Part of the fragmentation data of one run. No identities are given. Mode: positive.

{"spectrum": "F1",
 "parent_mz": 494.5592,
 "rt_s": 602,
 "moz": [80.9428, 87.0443, 98.9833, 195.1242, 243.7832, 267.1740, 276.8958, 283.2642, 285.1891, 353.1193, 479.9942, 489.2856, 492.5422, 494.5660],
 "int": [14, 14, 42, 15, 14, 52, 17, 16, 18, 23, 17, 15, 23, 999]}

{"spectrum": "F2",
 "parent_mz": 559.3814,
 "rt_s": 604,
 "moz": [101.0722, 135.8260, 145.0835, 157.1204, 168.0809, 171.1338, 203.1286, 495.0155, 515.3112, 556.3649, 556.4603, 557.4037, 557.5125, 559.3796],
 "int": [58, 59, 59, 68, 72, 59, 91, 58, 115, 72, 91, 96, 58, 999]}

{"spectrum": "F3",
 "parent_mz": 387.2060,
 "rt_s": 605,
 "moz": [80.9451, 139.1487, 163.8876, 218.9188, 225.0747, 265.1722, 269.0013, 283.1539, 304.9609, 341.1903, 371.2439, 385.2602],
 "int": [103, 143, 206, 103, 108, 114, 143, 131, 148, 491, 194, 999]}

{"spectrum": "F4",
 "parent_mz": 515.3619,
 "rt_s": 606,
 "moz": [101.0582, 190.9073, 222.8642, 243.0799, 283.2678, 389.3741, 402.3157, 445.4108, 486.3213, 512.3798, 512.4678, 513.3373, 513.3643, 515.3575],
 "int": [46, 50, 33, 33, 83, 31, 35, 31, 32, 43, 42, 40, 51, 999]}

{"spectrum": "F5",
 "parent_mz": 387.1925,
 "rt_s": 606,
 "moz": [82.9445, 85.0998, 175.0665, 203.0286, 216.8997, 231.1373, 246.7642, 259.1270, 341.1923, 371.2161, 385.1752, 385.2569, 385.2952, 387.1964],
 "int": [57, 43, 40, 37, 45, 45, 67, 35, 58, 41, 41, 322, 124, 999]}

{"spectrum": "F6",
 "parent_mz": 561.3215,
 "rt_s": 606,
 "moz": [124.0856, 226.1191, 280.1416, 282.2851, 305.2748, 310.3091, 337.1615, 354.9702, 393.2039, 411.1435, 558.5081, 559.3817, 559.5184, 561.3231],
 "int": [43, 43, 36, 144, 37, 47, 32, 32, 34, 35, 82, 809, 270, 999]}

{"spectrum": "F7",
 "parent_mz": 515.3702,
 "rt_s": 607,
 "moz": [132.9842, 144.1064, 176.9571, 180.9856, 233.0238, 256.2605, 280.0402, 304.9767, 337.0219, 412.3360, 450.2395, 469.3282, 513.3973, 513.5170],
 "int": [439, 515, 469, 363, 439, 454, 409, 378, 394, 530, 500, 439, 999, 893]}

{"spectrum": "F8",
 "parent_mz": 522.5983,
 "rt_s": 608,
 "moz": [124.9356, 157.1244, 283.2663, 291.8293, 345.1675, 431.2506, 479.3231, 480.3062, 480.3401, 484.9737, 519.4183, 520.2090, 520.3306, 522.5984],
 "int": [35, 28, 35, 30, 27, 42, 200, 37, 49, 45, 37, 37, 41, 999]}

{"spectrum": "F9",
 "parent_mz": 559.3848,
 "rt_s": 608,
 "moz": [87.0436, 88.0459, 89.0603, 226.9423, 263.2400, 326.8707, 457.2755, 515.3181, 516.3311, 556.3859, 556.4742, 557.3676, 557.4868, 559.3790],
 "int": [198, 51, 62, 62, 55, 68, 96, 151, 75, 117, 85, 117, 98, 999]}

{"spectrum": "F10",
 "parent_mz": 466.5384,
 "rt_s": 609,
 "moz": [85.1018, 212.9754, 239.1473, 256.1029, 268.1430, 301.0894, 348.3546, 383.0155, 398.9960, 407.2547, 437.2251, 464.0533, 466.5329],
 "int": [61, 61, 117, 31, 34, 44, 44, 42, 54, 42, 42, 31, 999]}

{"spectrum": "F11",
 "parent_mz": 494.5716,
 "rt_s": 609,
 "moz": [85.0947, 87.0407, 98.9832, 172.8564, 242.2825, 317.1653, 366.2226, 370.8535, 401.3544, 410.0958, 432.1888, 452.9619, 457.3516, 492.5605],
 "int": [473, 527, 981, 654, 800, 563, 490, 473, 473, 527, 581, 563, 618, 999]}

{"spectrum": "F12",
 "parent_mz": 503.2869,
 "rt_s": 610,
 "moz": [133.1061, 196.0751, 254.2327, 311.7711, 347.2184, 383.1319, 445.2385, 457.2737, 458.3310, 500.3806, 501.1815, 501.2148, 501.3096, 503.2820],
 "int": [74, 56, 47, 45, 45, 64, 85, 126, 47, 58, 50, 74, 116, 999]}

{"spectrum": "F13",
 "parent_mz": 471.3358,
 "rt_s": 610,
 "moz": [210.1077, 240.2377, 255.9095, 286.1825, 306.8241, 358.9917, 400.9862, 425.3149, 468.4216, 468.5499, 469.0739, 469.2254, 469.3159, 471.3294],
 "int": [75, 61, 77, 52, 61, 73, 52, 107, 105, 134, 61, 114, 52, 999]}

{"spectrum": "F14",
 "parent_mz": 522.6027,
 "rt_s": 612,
 "moz": [80.9451, 190.9019, 200.1149, 226.2480, 284.9770, 385.2323, 403.2728, 463.2651, 466.2950, 469.8247, 479.3271, 520.4994, 520.5820, 522.5970],
 "int": [52, 54, 48, 61, 58, 48, 45, 54, 50, 50, 396, 43, 48, 999]}

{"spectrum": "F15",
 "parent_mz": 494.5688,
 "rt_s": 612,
 "moz": [80.9498, 87.0409, 98.9829, 242.2861, 333.1857, 372.9862, 396.8658, 399.8553, 453.3297, 471.7804, 475.4392, 481.3216, 492.3096, 494.5656],
 "int": [25, 22, 111, 36, 27, 26, 24, 23, 23, 34, 24, 23, 26, 999]}

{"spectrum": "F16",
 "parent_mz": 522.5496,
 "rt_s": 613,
 "moz": [87.0430, 157.1243, 197.1867, 227.1979, 270.2721, 270.3145, 327.2030, 395.2304, 405.2266, 437.2239, 479.3104, 480.3146, 517.3444, 519.3599],
 "int": [571, 340, 340, 264, 999, 648, 318, 373, 362, 264, 549, 296, 307, 274]}

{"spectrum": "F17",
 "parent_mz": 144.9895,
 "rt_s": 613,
 "moz": [113.1228, 121.9644, 123.9655, 131.1383, 131.9622],
 "int": [87, 999, 46, 34, 414]}

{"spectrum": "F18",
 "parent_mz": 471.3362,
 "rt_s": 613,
 "moz": [140.0669, 226.2479, 273.2534, 345.1453, 381.2036, 403.0101, 408.2366, 429.2049, 431.8631, 457.4020, 468.3786, 468.5274, 469.2646, 471.3322],
 "int": [74, 55, 79, 58, 55, 61, 58, 87, 74, 61, 63, 71, 61, 999]}

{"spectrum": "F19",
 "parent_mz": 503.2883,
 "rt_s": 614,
 "moz": [297.1716, 318.2035, 354.2344, 359.2101, 400.2344, 418.9660, 431.0694, 437.1950, 457.2809, 501.0016, 501.1488, 501.3168, 501.4395, 503.2841],
 "int": [70, 58, 58, 46, 81, 56, 46, 46, 174, 60, 77, 75, 74, 999]}

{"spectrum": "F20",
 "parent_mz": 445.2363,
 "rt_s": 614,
 "moz": [82.9432, 110.0298, 148.9392, 180.0846, 341.1859, 342.1939, 366.1518, 399.2342, 442.9773, 443.2250, 443.2513, 443.2982, 443.3372, 443.4112],
 "int": [237, 137, 179, 168, 116, 295, 153, 379, 174, 100, 137, 999, 620, 179]}

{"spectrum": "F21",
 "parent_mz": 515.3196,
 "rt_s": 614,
 "moz": [80.9495, 146.1177, 217.1095, 256.2616, 318.7974, 327.2067, 385.2280, 411.2489, 469.3143, 512.3729, 512.4676, 512.5088, 513.3569, 513.5101],
 "int": [252, 293, 343, 393, 202, 252, 282, 333, 232, 343, 484, 999, 333, 303]}

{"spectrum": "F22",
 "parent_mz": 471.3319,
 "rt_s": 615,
 "moz": [175.1023, 175.1374, 232.1750, 281.1384, 283.1754, 353.1366, 412.6693, 423.3450, 452.3035, 468.2517, 468.3727, 468.5396, 469.3788, 471.3254],
 "int": [40, 57, 45, 40, 36, 36, 83, 38, 57, 40, 36, 87, 44, 999]}

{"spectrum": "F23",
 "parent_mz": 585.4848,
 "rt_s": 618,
 "moz": [85.0830, 283.2718, 303.2371, 305.2486, 558.0549, 582.2737, 582.3741, 582.5457, 582.8650, 582.9723, 583.2734, 583.4551, 583.6915, 585.4861],
 "int": [31, 42, 51, 46, 36, 51, 97, 40, 64, 37, 41, 59, 38, 999]}

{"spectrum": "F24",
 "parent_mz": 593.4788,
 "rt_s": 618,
 "moz": [221.1560, 256.2287, 259.8768, 267.1592, 310.3030, 312.3278, 322.7207, 326.2910, 462.0496, 488.3231, 574.6246, 589.9603, 590.4172, 593.4791],
 "int": [48, 50, 48, 70, 59, 63, 87, 67, 54, 50, 67, 94, 65, 999]}

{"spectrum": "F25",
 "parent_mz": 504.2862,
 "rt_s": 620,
 "moz": [214.9648, 351.1109, 399.2387, 411.2789, 426.2513, 437.1937, 444.3283, 456.0065, 457.2719, 458.2874, 491.5205, 501.3383, 502.3141, 504.2845],
 "int": [113, 202, 125, 137, 184, 125, 137, 95, 458, 268, 166, 404, 208, 999]}

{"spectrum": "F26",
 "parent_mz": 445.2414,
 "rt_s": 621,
 "moz": [283.1537, 353.6870, 371.2256, 399.2357, 414.7529, 425.8670, 443.2967, 443.4247, 445.2381],
 "int": [31, 26, 29, 156, 40, 35, 396, 33, 999]}

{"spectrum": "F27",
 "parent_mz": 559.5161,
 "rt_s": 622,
 "moz": [129.0915, 179.1795, 197.1508, 235.0253, 271.1482, 284.3079, 308.2938, 352.9536, 515.3351, 555.4235, 556.3640, 556.5481, 557.3672, 559.5175],
 "int": [68, 89, 68, 81, 72, 74, 72, 68, 74, 85, 68, 111, 118, 999]}

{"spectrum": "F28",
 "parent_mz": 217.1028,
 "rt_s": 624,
 "moz": [80.9462, 147.0925, 198.1851, 217.1028],
 "int": [190, 51, 149, 999]}

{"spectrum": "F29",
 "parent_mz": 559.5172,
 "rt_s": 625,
 "moz": [95.0819, 205.1972, 404.8018, 432.2292, 469.3195, 515.3320, 556.3746, 556.4257, 557.3909, 559.5174],
 "int": [6, 7, 7, 6, 7, 14, 7, 6, 9, 999]}

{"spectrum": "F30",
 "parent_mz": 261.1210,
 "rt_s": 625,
 "moz": [200.1940, 207.1592, 258.2390],
 "int": [916, 833, 999]}

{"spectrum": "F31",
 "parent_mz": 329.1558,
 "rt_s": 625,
 "moz": [90.9738, 100.0754, 259.9682, 261.9004, 268.2949, 275.1953, 283.1674, 309.0706, 327.2197, 327.3787, 329.1518],
 "int": [77, 116, 84, 122, 71, 93, 77, 77, 58, 55, 999]}

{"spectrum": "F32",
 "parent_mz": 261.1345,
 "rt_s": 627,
 "moz": [90.9787, 184.1274, 221.1386, 228.9003],
 "int": [634, 327, 614, 999]}

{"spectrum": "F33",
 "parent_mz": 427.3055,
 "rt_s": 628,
 "moz": [90.9740, 133.0840, 263.0275, 273.2206, 336.0718, 359.2089, 360.9966, 372.3593, 389.0997, 424.4906, 425.2862, 425.3439, 425.4912, 427.3008],
 "int": [44, 64, 37, 42, 39, 69, 37, 44, 39, 52, 83, 42, 39, 999]}

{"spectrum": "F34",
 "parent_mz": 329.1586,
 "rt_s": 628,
 "moz": [87.0390, 89.0601, 90.9731, 124.0870, 149.1275, 191.9035, 207.1310, 224.2092, 283.1542, 285.1438, 310.3065, 327.1436, 327.2205, 329.1564],
 "int": [84, 88, 58, 55, 94, 130, 136, 52, 84, 75, 75, 55, 221, 999]}

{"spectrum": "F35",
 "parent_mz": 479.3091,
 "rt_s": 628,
 "moz": [98.9829, 106.9664, 159.1165, 177.1167, 195.0005, 221.1704, 284.9928, 311.1349, 329.1295, 359.1308, 441.3199, 459.3014, 477.2765, 477.4184],
 "int": [999, 509, 568, 784, 686, 588, 588, 999, 431, 451, 509, 451, 607, 725]}

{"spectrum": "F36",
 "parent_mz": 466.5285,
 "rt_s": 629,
 "moz": [91.0748, 175.0317, 190.9870, 239.1419, 240.1427, 252.8793, 254.9806, 287.1245, 332.1666, 337.1687, 349.2095, 451.7874, 463.3318, 466.5350],
 "int": [33, 23, 22, 28, 23, 22, 23, 39, 20, 29, 21, 28, 41, 999]}

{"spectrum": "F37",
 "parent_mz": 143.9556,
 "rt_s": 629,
 "moz": [103.9608, 115.9638, 117.9755, 121.9437, 121.9651, 131.9594],
 "int": [81, 71, 160, 47, 999, 319]}

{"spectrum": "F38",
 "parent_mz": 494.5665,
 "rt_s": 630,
 "moz": [158.9635, 163.1447, 242.2848, 310.9595, 374.7721, 423.4421, 437.2337, 443.8271, 459.8151, 471.8069, 483.4284, 491.5402, 492.5177, 494.5678],
 "int": [26, 18, 37, 16, 16, 17, 19, 20, 20, 18, 18, 16, 17, 999]}

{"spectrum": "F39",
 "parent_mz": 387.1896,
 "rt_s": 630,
 "moz": [80.9488, 251.1160, 270.1036, 283.1557, 341.1884, 380.7645, 385.2563],
 "int": [131, 146, 96, 166, 192, 86, 999]}

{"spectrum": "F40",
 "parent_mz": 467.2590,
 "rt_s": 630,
 "moz": [109.0993, 184.8866, 214.2558, 239.1511, 255.2328, 267.1306, 293.1884, 307.1600, 311.2463, 340.9737, 407.2373, 412.2234, 421.3271, 426.9966],
 "int": [382, 632, 544, 529, 485, 426, 412, 397, 353, 470, 999, 382, 397, 426]}

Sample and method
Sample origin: Homo sapiens
Acquired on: maXis
Study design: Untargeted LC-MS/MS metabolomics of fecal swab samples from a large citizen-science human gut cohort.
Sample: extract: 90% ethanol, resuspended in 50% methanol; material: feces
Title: AmericanGut3K dataset
